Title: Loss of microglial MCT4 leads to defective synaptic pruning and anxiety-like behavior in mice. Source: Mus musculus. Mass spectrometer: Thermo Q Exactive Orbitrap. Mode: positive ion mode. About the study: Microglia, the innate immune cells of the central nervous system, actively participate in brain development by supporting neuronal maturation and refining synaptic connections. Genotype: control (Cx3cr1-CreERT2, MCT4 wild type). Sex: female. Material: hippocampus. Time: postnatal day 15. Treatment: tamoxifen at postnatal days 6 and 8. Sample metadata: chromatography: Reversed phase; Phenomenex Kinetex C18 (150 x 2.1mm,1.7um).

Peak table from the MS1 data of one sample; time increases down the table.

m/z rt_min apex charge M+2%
306.978 0.72 2.3e5 - -
163.956 0.72 2.3e5 - -
369.963 0.72 2.2e5 - -
373.086 0.72 2.2e5 - -
261.037 0.72 2.2e5 - -
215.980 0.72 2.0e5 - -
221.004 0.72 1.9e5 - -
243.027 0.72 1.6e5 - -
168.014 0.72 1.5e5 - -
545.100 0.72 1.4e5 - -
133.927 0.72 1.4e5 - -
151.938 0.72 1.4e5 - -
197.001 0.72 1.3e5 - -
302.018 0.72 1.3e5 - -
177.499 0.72 1.2e5 - -
236.972 0.72 8.5e4 - -
301.996 0.72 8.2e4 - -
213.983 0.73 5.4e5 - -
91.028 0.73 4.9e5 - -
142.948 0.73 3.0e5 - -
229.907 0.73 2.7e5 - -
368.979 0.73 2.6e5 - -
170.961 0.73 2.1e5 - -
296.056 0.73 1.6e5 - -
312.964 0.73 1.4e5 - -
267.948 0.73 1.3e5 - -
270.933 0.73 1.2e5 - -
349.934 0.73 1.1e5 - -
158.922 0.73 6.8e4 - -
160.006 0.74 2.4e5 - -
130.018 0.74 2.4e5 - -
131.011 0.74 1.5e5 - -
111.522 0.74 1.4e5 - -
125.060 0.74 1.1e5 - -
177.534 0.74 1.0e5 - -
118.979 0.74 9.9e4 - -
166.027 0.74 8.8e4 - -
264.990 0.74 8.4e4 - -
153.034 0.74 1.4e5 - -
98.036 0.74 1.2e5 - -
156.984 0.74 7.8e4 - -
93.034 0.74 7.2e4 - -
210.471 0.74 6.3e4 - -
90.009 0.75 2.1e5 - -
106.023 0.75 1.3e5 - -
281.036 0.75 1.2e5 - -
120.966 0.75 1.2e5 - -
202.485 0.75 1.0e5 - -
173.985 0.75 6.3e5 - -
158.013 0.75 3.5e5 - -
126.537 0.75 3.3e5 - -
112.007 0.75 2.6e5 - -
223.964 0.75 1.6e5 - -
162.034 0.75 1.5e5 - -
140.986 0.75 1.2e5 - -
80.050 0.75 1.1e5 - -
425.929 0.75 9.8e4 - -
419.989 0.75 9.8e4 - -
283.962 0.75 9.4e4 - -
177.007 0.75 8.7e4 - -
267.989 0.75 8.3e4 - -
191.935 0.75 7.9e4 - -
134.040 0.76 6.1e5 - -
177.958 0.76 4.5e5 - -
291.907 0.76 3.3e5 - -
130.509 0.76 3.3e5 - -
104.964 0.76 2.7e5 - -
225.956 0.76 2.5e5 - -
209.984 0.76 2.0e5 - -
123.051 0.76 1.9e5 - -
232.962 0.76 1.8e5 - -
332.934 0.76 1.5e5 - -
110.016 0.76 1.4e5 - -
154.984 0.76 1.1e5 - -
106.520 0.76 1.0e5 - -
116.986 0.76 1.0e5 - -
187.058 0.76 9.9e4 - -
220.507 0.76 8.7e4 - -
83.517 0.76 8.4e4 - -
137.000 0.76 7.0e4 - -
107.518 0.76 6.1e4 - -
222.513 0.76 6.1e4 - -
86.026 0.76 4.7e5 - -
140.996 0.76 1.6e5 - -
275.935 0.76 1.5e5 - -
224.480 0.76 1.1e5 - -
110.017 0.76 1.1e5 - -
236.957 0.76 8.9e4 - -
106.539 0.77 3.6e5 - -
182.029 0.77 2.2e5 - -
95.031 0.77 1.5e5 - -
222.023 0.77 6.6e4 - -
230.010 0.78 1.6e5 - -
110.016 0.78 1.3e5 - -
76.076 0.78 8.9e4 - -
117.982 0.78 7.3e4 - -
182.994 0.78 7.2e4 - -
210.009 0.78 7.1e4 - -
288.942 0.78 7.0e4 - -
113.968 0.78 6.5e4 - -
188.458 0.78 6.3e4 - -
139.503 0.78 6.0e4 - -
142.991 0.78 5.8e4 - -
91.505 0.78 4.8e4 - -
88.076 0.78 5.9e5 - -
229.975 0.78 5.8e5 - -
195.968 0.78 4.9e5 - -
371.037 0.78 2.9e5 - -
239.936 0.78 2.5e5 - -
90.009 0.78 2.3e5 - -
214.003 0.78 2.2e5 - -
97.969 0.78 2.0e5 - -
386.047 0.78 2.0e5 - -
123.060 0.78 1.9e5 - -
242.536 0.78 1.0e5 - -
444.000 0.78 1.0e5 - -
104.523 0.78 7.4e4 - -
224.996 0.78 7.1e4 - -
153.091 0.78 6.2e4 - -
110.025 0.78 5.9e4 - -
224.949 0.78 5.6e4 - -
222.504 0.79 1.3e5 - -
122.974 0.79 1.1e5 - -
174.516 0.79 1.0e5 - -
95.044 0.79 9.1e4 - -
212.012 0.79 5.9e4 - -
98.016 0.79 5.6e4 - -
235.031 0.80 8.9e4 - -
172.977 0.81 5.5e5 - -
89.008 0.81 5.8e4 - -
124.040 0.81 5.6e4 - -
194.036 0.82 4.0e5 - -
123.058 0.82 3.6e5 - -
362.011 0.82 2.0e5 - -
173.523 0.82 1.7e5 - -
182.528 0.82 1.3e5 - -
352.055 0.82 1.2e5 - -
346.038 0.82 1.2e5 - -
308.077 0.82 1.2e5 - -
173.001 0.82 8.6e4 - -
521.087 0.82 8.3e4 - -
190.988 0.82 6.2e4 - -
94.065 0.82 5.3e4 - -
308.110 0.82 1.7e5 - -
308.073 0.82 1.5e5 - -
537.059 0.82 1.1e5 - -
311.090 0.82 1.1e5 - -
76.022 0.82 9.5e4 - -
125.516 0.82 6.5e4 - -
137.525 0.83 1.3e5 - -
274.972 0.83 1.3e5 - -
165.499 0.83 5.9e4 - -
373.086 0.83 6.8e5 - -
389.051 0.83 6.1e5 1 -
116.034 0.83 4.9e5 - -
133.032 0.83 4.0e5 - -
149.033 0.83 2.2e5 - -
218.024 0.83 2.1e5 - -
136.005 0.83 1.9e5 - -
395.068 0.83 1.8e5 - -
123.060 0.83 1.7e5 - -
260.008 0.83 1.7e5 - -
242.502 0.83 1.7e5 - -
156.518 0.83 1.6e5 - -
487.027 0.83 1.5e5 - -
232.013 0.83 1.4e5 - -
195.531 0.83 1.3e5 - -
503.000 0.83 1.3e5 - -
275.981 0.83 1.2e5 - -
116.510 0.83 1.1e5 - -
312.028 0.83 1.0e5 - -
70.029 0.83 1.0e5 - -
347.040 0.83 9.8e4 - -
250.488 0.83 9.6e4 - -
114.009 0.83 8.1e4 - -
524.103 0.83 7.6e4 - -
289.034 0.83 7.5e4 - -
312.004 0.83 7.3e4 - -
128.520 0.83 7.3e4 - -
121.966 0.83 7.2e4 - -
169.045 0.83 6.5e4 - -
107.518 0.83 5.8e4 - -
169.123 0.83 5.2e4 - -
220.019 0.84 7.4e5 - -
213.019 0.84 7.4e5 - -
327.952 0.84 5.7e5 - -
185.985 0.84 5.4e5 - -
211.039 0.84 4.4e5 - -
203.996 0.84 4.2e5 - -
159.028 0.84 3.3e5 - -
225.016 0.84 2.9e5 - -
246.019 0.84 2.7e5 - -
170.013 0.84 2.5e5 - -
199.017 0.84 2.3e5 - -
254.045 0.84 2.3e5 - -
311.979 0.84 2.1e5 - -
320.007 0.84 2.1e5 - -
153.041 0.84 2.1e5 - -
188.023 0.84 1.9e5 - -
193.029 0.84 1.7e5 - -
106.023 0.84 1.7e5 - -
174.024 0.84 1.7e5 - -
353.006 0.84 1.7e5 - -
90.009 0.84 1.6e5 - -
152.521 0.84 1.6e5 - -
216.018 0.84 1.6e5 - -
290.045 0.84 1.6e5 - -
181.006 0.84 1.6e5 - -
269.006 0.84 1.5e5 - -
297.962 0.84 1.5e5 - -
427.005 0.84 1.3e5 - -
231.991 0.84 1.3e5 - -
231.029 0.84 1.3e5 - -
174.035 0.84 1.2e5 - -
152.002 0.84 1.1e5 - -
318.999 0.84 1.1e5 - -
304.034 0.84 1.1e5 - -
220.507 0.84 1.0e5 - -
301.034 0.84 1.0e5 - -
375.062 0.84 9.6e4 - -
187.985 0.84 9.1e4 - -
228.991 0.84 9.0e4 - -
222.033 0.84 8.6e4 - -
169.086 0.84 7.9e4 - -
146.029 0.84 7.8e4 - -
166.991 0.84 7.6e4 - -
205.996 0.84 7.1e4 - -
331.915 0.84 7.0e4 - -
582.062 0.84 7.0e4 - -
193.002 0.84 6.8e4 - -
273.039 0.84 6.7e4 - -
580.071 0.84 6.5e4 - -
128.071 0.84 6.0e4 - -
329.990 0.84 6.0e4 - -
176.499 0.84 5.6e4 - -
177.053 0.84 5.1e4 - -
115.029 0.84 4.6e5 - -
135.003 0.84 2.9e5 - -
248.149 0.84 2.4e5 - -
215.016 0.84 1.9e5 - -
115.964 0.84 1.9e5 - -
174.992 0.84 1.6e5 - -
202.029 0.84 1.3e5 - -
190.003 0.84 1.2e5 - -
233.113 0.84 1.2e5 - -
113.035 0.84 9.7e4 - -
230.983 0.84 8.6e4 - -
190.964 0.84 7.4e4 - -
242.935 0.84 7.3e4 - -
561.082 0.84 6.1e4 - -
103.521 0.85 7.0e4 - -
349.118 0.85 6.4e4 - -
145.010 0.85 6.3e4 - -
73.532 0.86 4.3e4 - -
154.942 0.86 6.5e4 - -
120.024 0.87 7.2e5 - -
115.964 0.87 2.2e5 - -
212.053 0.87 1.4e5 - -
259.550 0.87 7.4e4 - -
187.127 0.87 5.0e4 - -
229.032 0.87 4.7e4 - -
391.284 0.87 4.5e4 - -
77.043 0.88 4.5e4 - -
167.107 0.89 4.7e4 - -
222.023 0.90 8.4e4 - -
170.033 0.90 7.6e4 - -
100.051 0.90 3.7e4 - -
211.941 0.90 4.9e5 - -
560.080 0.90 3.2e5 - -
154.059 0.90 2.5e5 - -
115.964 0.90 2.2e5 - -
90.009 0.90 2.1e5 - -
89.505 0.90 1.7e5 - -
85.076 0.90 1.1e5 - -
182.977 0.90 7.8e4 - -
196.009 0.90 7.2e4 - -
214.518 0.90 5.7e4 - -
307.503 0.90 4.7e4 - -
173.117 0.90 3.8e4 - -
139.112 0.90 3.8e4 - -
137.000 0.90 3.4e4 - -
136.076 0.91 5.3e5 - -
136.049 0.91 1.9e5 - -
183.085 0.91 1.6e5 - -
127.076 0.91 1.0e5 - -
328.016 0.91 7.6e4 - -
219.988 0.91 4.8e4 - -
242.536 0.91 4.4e4 - -
172.953 0.92 7.9e4 - -
123.044 0.92 2.1e5 - -
290.086 0.92 9.6e4 - -
165.055 0.93 3.6e5 1 -
190.071 0.93 2.0e5 - -
119.001 0.93 1.6e5 - -
119.049 0.93 1.2e5 - -
147.044 0.93 1.1e5 - -
182.993 0.93 7.8e4 - -
311.957 0.93 6.8e4 - -
182.993 0.93 6.2e4 - -
320.030 0.93 5.2e4 - -
157.021 0.93 4.9e4 - -
94.065 0.93 4.5e4 - -
295.985 0.93 4.1e4 - -
154.486 0.93 3.7e4 - -
123.117 0.93 3.7e4 - -
115.964 0.93 2.7e5 - -
198.008 0.93 1.8e5 - -
287.980 0.93 1.4e5 - -
129.026 0.93 9.2e4 - -
239.034 0.93 7.8e4 - -
95.086 0.93 7.3e4 - -
188.458 0.93 6.0e4 - -
172.153 0.93 5.0e4 - -
143.011 0.93 4.8e4 - -
456.994 0.93 4.7e4 - -
209.974 0.93 4.6e4 - -
304.893 0.93 4.4e4 - -
140.522 0.93 4.1e4 - -
93.016 0.93 4.0e4 - -
118.032 0.93 3.9e4 - -
332.934 0.94 4.3e4 - -
110.016 0.95 1.5e5 - -
218.959 0.95 1.3e5 - -
287.087 0.95 6.4e4 - -
172.026 0.95 5.6e4 - -
252.990 0.95 4.7e4 - -
156.995 0.95 4.5e4 - -
127.967 0.95 3.6e4 - -
200.526 0.95 5.3e5 2 -
192.540 0.95 5.1e5 2 -
113.960 0.95 1.2e5 - -
181.032 0.95 1.2e5 - -
180.012 0.95 7.5e4 - -
245.161 0.95 7.0e4 - -
284.099 0.95 6.1e4 - -
221.015 0.95 5.8e4 - -
307.044 0.96 2.5e5 - -
359.017 0.96 1.5e5 - -
400.044 0.96 1.2e5 - -
189.018 0.96 9.3e4 - -
138.043 0.96 6.9e4 - -
270.930 0.96 4.4e4 - -
322.077 0.96 3.8e5 - -
213.979 0.96 3.1e5 - -
255.006 0.96 2.4e5 - -
174.535 0.96 9.7e4 - -
213.053 0.96 4.4e4 - -
85.029 0.96 4.2e4 - -
77.001 0.96 3.7e4 - -
182.962 0.96 3.7e4 - -
227.201 0.96 3.6e4 - -
101.024 0.97 1.0e5 - -
131.529 0.97 8.0e4 - -
82.019 0.97 5.7e4 - -
107.518 0.97 3.7e4 - -
108.518 0.97 5.8e4 - -
209.015 0.98 1.1e5 - -
101.060 0.98 7.5e4 - -
112.520 0.98 4.0e4 - -
133.105 0.99 2.8e5 - -
241.155 0.99 2.8e5 1 -
153.998 0.99 2.0e5 - -
344.059 0.99 1.7e5 - -
239.011 0.99 5.9e4 - -
259.985 0.99 5.8e4 - -
200.001 0.99 5.5e4 - -
113.031 0.99 5.3e4 - -
323.081 0.99 4.9e4 - -
161.970 0.99 4.5e4 - -
242.983 0.99 3.6e4 - -
115.964 0.99 2.8e5 - -
154.984 0.99 1.7e5 - -
197.985 0.99 9.7e4 - -
204.980 0.99 8.9e4 - -
189.007 0.99 5.6e4 - -
149.019 0.99 5.5e4 - -
127.039 0.99 4.8e4 - -
130.978 0.99 3.8e4 - -
141.953 0.99 3.8e4 - -
68.994 1.00 2.9e5 - -
314.091 1.00 9.3e4 - -
230.034 1.00 6.5e4 - -
107.529 1.00 6.5e4 - -
81.070 1.00 6.4e4 - -
104.532 1.00 5.2e4 - -
241.027 1.00 4.6e4 - -
168.920 1.00 4.5e4 - -
561.083 1.00 3.7e4 - -
176.038 1.00 1.1e5 - -
122.036 1.00 5.9e4 - -
185.042 1.00 5.4e4 - -
269.284 1.00 3.9e4 - -
154.486 1.01 6.0e4 - -
112.520 1.01 5.6e4 - -
101.509 1.01 4.9e4 - -
99.081 1.01 4.9e4 - -
162.968 1.01 4.5e4 - -
223.031 1.01 4.4e4 - -
135.993 1.01 4.3e4 - -
143.981 1.01 4.3e4 - -
